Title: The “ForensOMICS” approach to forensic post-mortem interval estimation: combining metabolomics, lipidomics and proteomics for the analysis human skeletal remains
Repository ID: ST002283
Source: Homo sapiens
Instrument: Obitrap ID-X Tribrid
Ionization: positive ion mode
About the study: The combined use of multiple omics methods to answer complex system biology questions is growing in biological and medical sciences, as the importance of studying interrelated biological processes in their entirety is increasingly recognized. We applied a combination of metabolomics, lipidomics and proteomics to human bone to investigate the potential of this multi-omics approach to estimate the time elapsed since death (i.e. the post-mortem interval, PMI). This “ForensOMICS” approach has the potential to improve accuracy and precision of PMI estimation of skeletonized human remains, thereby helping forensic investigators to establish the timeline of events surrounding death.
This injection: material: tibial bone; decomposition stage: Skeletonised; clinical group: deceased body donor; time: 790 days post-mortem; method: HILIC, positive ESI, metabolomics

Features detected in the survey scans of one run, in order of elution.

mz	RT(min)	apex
756.5332	4.65	1.1e5
580.4286	4.65	1.0e5
607.0941	4.65	9.9e4
585.3347	4.65	9.9e4
353.1430	4.66	7.3e4
456.1851	4.67	8.5e4
170.1284	4.68	2.1e5
282.1075	4.68	1.2e5
285.1552	4.68	1.0e5
280.1264	4.68	9.9e4
159.0761	4.68	9.4e4
284.1599	4.68	8.4e4
236.1024	4.68	7.1e4
114.0547	4.68	6.5e4
377.1433	4.69	1.6e5
365.1433	4.69	1.2e5
337.1480	4.70	7.4e4
199.0710	4.71	1.6e5
378.1751	4.71	8.9e4
254.0533	4.71	8.4e4
127.0863	4.71	6.6e4
216.0974	4.72	2.0e5
355.1610	4.72	1.7e5
430.2294	4.72	8.9e4
393.1748	4.72	8.6e4
419.1539	4.72	8.4e4
343.1609	4.72	7.4e4
434.2030	4.72	6.3e4
356.1926	4.72	8.3e4
379.1612	4.74	2.0e5
835.5849	4.74	1.7e5
329.1925	4.74	1.5e5
468.3078	4.74	1.4e5
201.1342	4.74	1.1e5
292.1265	4.74	1.0e5
170.0921	4.74	9.6e4
385.1485	4.74	6.8e4
183.0760	4.75	2.2e5
363.1654	4.75	1.8e5
371.1926	4.75	1.5e5
316.1974	4.75	1.4e5
309.0955	4.75	1.3e5
367.1592	4.75	7.8e4
300.1549	4.75	7.7e4
315.1658	4.75	7.1e4
514.2265	4.76	9.2e4
271.1396	4.78	2.9e5
173.4583	4.78	1.2e5
731.9594	4.78	9.8e4
194.1285	4.79	3.5e5
226.1182	4.79	2.0e5
130.0972	4.79	1.8e5
607.4286	4.79	1.0e5
433.2835	4.79	8.0e4
296.1599	4.79	7.6e4
227.1022	4.79	6.5e4
814.5750	4.80	1.1e5
526.4305	4.80	9.9e4
799.5562	4.81	1.7e5
709.4444	4.81	1.6e5
821.5693	4.81	1.5e5
753.4702	4.81	1.5e5
728.5874	4.81	1.4e5
836.5876	4.81	1.3e5
464.2111	4.81	1.1e5
226.0682	4.81	9.9e4
773.6168	4.81	7.4e4
611.0525	4.81	7.4e4
793.0635	4.81	6.9e4
445.2881	4.81	6.9e4
902.6262	4.81	6.7e4
921.6893	4.81	6.5e4
511.8282	4.81	6.3e4
643.9069	4.82	1.1e5
490.2270	4.82	1.1e5
442.2293	4.83	3.0e5
312.1548	4.83	3.0e5
311.1708	4.83	2.3e5
468.2447	4.83	2.1e5
646.4681	4.83	1.6e5
429.2454	4.83	1.2e5
367.1978	4.83	1.1e5
345.1766	4.83	1.0e5
295.1372	4.83	9.9e4
412.2191	4.83	7.1e4
273.1552	4.83	6.6e4
351.1637	4.84	2.9e5
145.1332	4.84	1.1e5
173.4607	4.86	1.3e5
105.0656	4.86	8.2e4
241.1290	4.87	1.1e5
256.1287	4.88	1.4e5
129.0785	4.88	1.3e5
482.4048	4.88	1.2e5
687.9330	4.88	1.2e5
245.1603	4.88	1.1e5
111.0550	4.88	1.1e5
155.1288	4.88	8.1e4
842.0244	4.88	6.6e4
183.1125	4.89	6.6e4
352.1476	4.89	6.4e4
199.1073	4.90	1.0e5
252.0949	4.91	2.8e5
185.0916	4.91	8.3e4
267.1058	4.92	3.5e5
228.0974	4.92	3.3e5
212.1025	4.92	3.3e5
330.1654	4.92	2.6e5
279.1698	4.92	2.5e5
171.1237	4.92	2.5e5
311.1377	4.92	1.5e5
213.0865	4.92	1.1e5
319.1177	4.92	1.1e5
186.1484	4.92	8.5e4
200.1026	4.92	7.2e4
426.2348	4.92	6.8e4
230.1130	4.93	1.1e5
245.1239	4.93	1.1e5
450.1625	4.93	1.0e5
612.3341	4.93	7.4e4
534.2196	4.94	1.3e5
174.1234	4.95	2.3e5
222.0193	4.95	1.9e5
470.2198	4.95	8.1e4
344.2540	4.95	7.8e4
538.3456	4.95	7.7e4
512.2379	4.95	6.3e4
218.1383	4.96	1.2e5
131.0812	4.96	1.1e5
482.2609	4.96	7.1e4
567.2025	4.97	2.7e5
550.1761	4.97	1.6e5
229.1212	4.97	1.6e5
185.0626	4.97	1.2e5
405.0761	4.97	6.3e4
755.2139	4.98	1.3e5
385.1720	4.98	7.0e4
638.9720	4.99	8.2e4
456.2450	4.99	6.9e4
553.2976	4.99	6.6e4
285.1552	5.01	1.1e5
223.0686	5.01	1.0e5
264.1127	5.01	9.9e4
143.1176	5.03	3.4e5
297.1552	5.03	2.2e5
687.4313	5.03	1.8e5
267.1446	5.03	1.2e5
307.1373	5.03	8.9e4
245.1855	5.04	1.7e5
355.2087	5.04	1.3e5
270.1444	5.05	2.8e5
427.2298	5.05	2.1e5
449.2118	5.05	2.1e5
319.1372	5.05	1.5e5
422.2011	5.05	1.1e5
533.3400	5.05	9.7e4
292.1265	5.05	9.2e4
456.2088	5.06	2.3e5
255.1125	5.06	1.4e5
494.2507	5.06	1.1e5
400.2190	5.06	9.0e4
141.1020	5.06	8.8e4
383.1928	5.06	8.4e4
328.1972	5.06	8.1e4
179.1176	5.06	8.0e4
501.2665	5.06	7.4e4
283.1396	5.06	7.1e4
651.4554	5.06	7.0e4
514.2265	5.09	3.1e5
475.2184	5.09	1.2e5
353.1453	5.10	1.1e5
341.1817	5.13	1.4e5
363.1639	5.13	8.1e4
159.0275	5.14	2.8e5
180.1015	5.14	9.2e4
397.2081	5.16	1.5e5
173.4597	5.16	1.2e5
325.1501	5.16	1.2e5
364.1590	5.16	8.0e4
734.5228	5.21	2.0e5
254.1131	5.21	8.4e4
115.0863	5.21	8.0e4
329.1927	5.21	7.4e4
594.9457	5.21	6.6e4
384.1992	5.21	6.5e4
112.0503	5.23	6.7e4
580.4287	5.24	1.3e5
578.4136	5.24	1.2e5
253.1291	5.24	1.2e5
640.5350	5.24	1.2e5
822.0709	5.24	1.1e5
552.4828	5.24	7.2e4
549.0613	5.28	1.0e5
555.3527	5.28	9.9e4
390.1751	5.28	9.7e4
788.6082	5.28	9.3e4
344.1928	5.28	7.8e4
368.1931	5.28	6.6e4
638.4706	5.31	2.5e5
904.6915	5.31	1.9e5
816.6396	5.31	1.4e5
799.5564	5.31	1.4e5
665.9202	5.31	1.4e5
731.4576	5.31	1.3e5
992.7441	5.31	1.3e5
775.4836	5.31	1.2e5
554.0587	5.31	1.0e5
236.1002	5.31	1.0e5
596.3774	5.31	9.7e4
197.0918	5.31	8.9e4
771.0503	5.31	8.6e4
744.5822	5.31	8.4e4
721.5059	5.31	8.3e4
924.1388	5.31	7.4e4
656.5298	5.31	7.3e4
305.1566	5.31	7.1e4
524.4514	5.31	6.6e4
612.5036	5.31	6.3e4
226.0795	5.32	1.2e5
832.6342	5.34	9.6e4
905.6948	5.34	9.2e4
171.0761	5.35	1.6e5
337.1478	5.35	1.5e5
599.3789	5.35	1.3e5
709.4444	5.35	1.3e5
200.1026	5.35	1.3e5
712.5073	5.35	1.2e5
491.8753	5.35	1.1e5
493.9843	5.35	1.0e5
949.7215	5.35	1.0e5
596.5087	5.35	9.5e4
252.0953	5.35	9.3e4
902.1258	5.35	8.8e4
749.0373	5.35	8.1e4
527.2820	5.35	7.9e4
611.0521	5.35	7.9e4
700.3976	5.35	7.1e4
468.3890	5.35	7.0e4
841.5225	5.35	6.9e4
596.7117	5.35	6.8e4
572.9329	5.35	6.6e4
286.1869	5.36	1.5e5
298.1392	5.36	1.3e5
423.1965	5.36	8.8e4
151.0962	5.36	8.4e4
449.2123	5.36	6.7e4
201.1342	5.36	6.4e4
145.0969	5.37	3.4e5
483.1872	5.37	1.2e5
315.1658	5.37	1.2e5
378.1654	5.37	6.4e4
323.1321	5.40	1.2e5
121.0645	5.41	3.3e5
378.1773	5.41	8.8e4
577.8681	5.41	8.3e4
382.2087	5.41	8.1e4
401.2146	5.41	7.7e4
104.1191	5.43	6.4e4
173.4588	5.46	1.6e5
429.2454	5.46	9.2e4
426.2347	5.47	2.4e5
651.1202	5.47	8.2e4
342.1769	5.48	2.7e5
448.2165	5.48	2.5e5
338.1429	5.48	1.8e5
156.1128	5.48	1.0e5
330.1654	5.48	8.3e4
104.4068	5.48	6.4e4
387.2352	5.49	7.7e4
325.1501	5.50	1.3e5
299.1345	5.50	1.1e5
316.1610	5.50	7.5e4
512.8215	5.51	9.1e4
327.1656	5.51	6.9e4
104.0930	5.52	7.5e4
326.3775	5.54	2.1e5
393.2097	5.54	6.9e4
367.1977	5.55	2.2e5
308.1211	5.55	1.9e5
146.0808	5.55	1.7e5
602.4416	5.55	1.2e5
775.9850	5.55	8.8e4
389.1797	5.55	7.2e4
512.4151	5.55	7.1e4
297.1550	5.55	7.0e4
782.3340	5.55	6.9e4
700.5559	5.55	6.8e4
286.2231	5.55	6.5e4
171.1237	5.57	1.3e5
309.1163	5.57	1.1e5
555.3527	5.57	9.7e4
721.5054	5.57	8.0e4
425.2507	5.57	7.3e4
268.0899	5.57	6.6e4
239.0633	5.58	1.1e5
641.3607	5.58	7.4e4
450.1978	5.58	6.8e4
270.1078	5.58	6.6e4
217.0814	5.60	2.0e5
194.1171	5.60	1.7e5
199.0709	5.60	6.8e4
442.2292	5.64	7.6e4
413.2143	5.66	7.6e4
227.1498	5.68	1.4e5
396.1877	5.68	7.5e4
128.0815	5.69	1.3e5
316.1974	5.69	8.1e4
394.1718	5.72	6.9e4
413.2507	5.73	1.2e5
408.1624	5.73	1.0e5
341.1817	5.73	6.8e4
275.0746	5.74	2.7e5
426.2461	5.74	9.7e4
146.1172	5.75	2.2e5
173.4590	5.75	1.5e5
494.3187	5.75	7.6e4
382.2086	5.75	7.3e4
157.1080	5.76	1.9e5
214.1182	5.77	2.2e5
190.1182	5.77	1.3e5
194.1284	5.77	8.7e4
713.0083	5.77	6.9e4
231.1447	5.79	3.3e5
548.3924	5.80	2.0e5
104.1067	5.80	1.7e5
646.4677	5.80	1.4e5
228.1702	5.80	1.1e5
568.3993	5.80	9.7e4
536.4024	5.80	7.4e4
177.1019	5.80	6.9e4
625.7279	5.80	6.5e4
733.5170	5.81	3.5e5
813.5714	5.81	3.0e5
539.2816	5.81	1.6e5
578.0774	5.81	1.4e5
356.1927	5.81	1.2e5
521.7718	5.81	9.5e4
344.1813	5.81	8.9e4
627.0995	5.81	8.0e4
489.8061	5.81	7.8e4
378.1750	5.81	7.6e4
858.6005	5.81	7.2e4
343.1609	5.81	6.8e4
131.0811	5.81	6.7e4
414.3213	5.81	6.3e4
293.1126	5.82	1.1e5
622.4396	5.83	8.7e4
201.0866	5.83	6.9e4
266.1107	5.84	1.1e5
400.2188	5.84	9.0e4
592.4186	5.85	1.4e5
223.0685	5.85	1.3e5
607.4285	5.85	1.2e5
495.8135	5.85	1.2e5
444.1906	5.85	6.8e4
906.6969	5.85	6.4e4
612.4251	5.85	6.3e4
116.0815	5.87	1.6e5
721.5058	5.87	1.0e5
163.1226	5.87	7.5e4
358.2080	5.90	1.0e5
130.0971	5.91	3.1e5
563.4023	5.91	1.8e5
483.3760	5.91	1.4e5
526.4305	5.91	1.2e5
539.3831	5.91	1.2e5
705.0109	5.91	1.1e5
427.2182	5.91	1.1e5
282.1442	5.91	9.0e4
379.1589	5.91	8.2e4
371.2039	5.91	7.7e4
279.1697	5.91	7.5e4
183.0760	5.91	6.7e4
547.2501	5.91	6.6e4
351.1063	5.91	6.5e4
386.2035	5.93	1.9e5
792.5614	5.93	1.8e5
879.6103	5.93	1.2e5
498.2665	5.93	1.0e5
198.1232	5.93	9.6e4
594.9457	5.93	7.1e4
272.2075	5.93	6.3e4
369.1769	5.94	2.5e5
357.1765	5.94	1.6e5
166.0719	5.94	6.5e4
451.1797	5.95	1.6e5
120.0553	5.95	8.9e4
429.1977	5.97	8.3e4
226.1181	5.97	7.0e4
173.4591	5.98	1.7e5
386.1323	5.98	9.6e4
307.1370	5.98	7.3e4
469.7995	5.98	6.5e4
201.1342	5.99	7.2e4
231.1447	6.00	1.5e5
461.2117	6.02	2.6e5
748.5356	6.02	2.5e5
439.2296	6.02	2.2e5
668.4810	6.02	1.8e5
292.1262	6.02	1.7e5
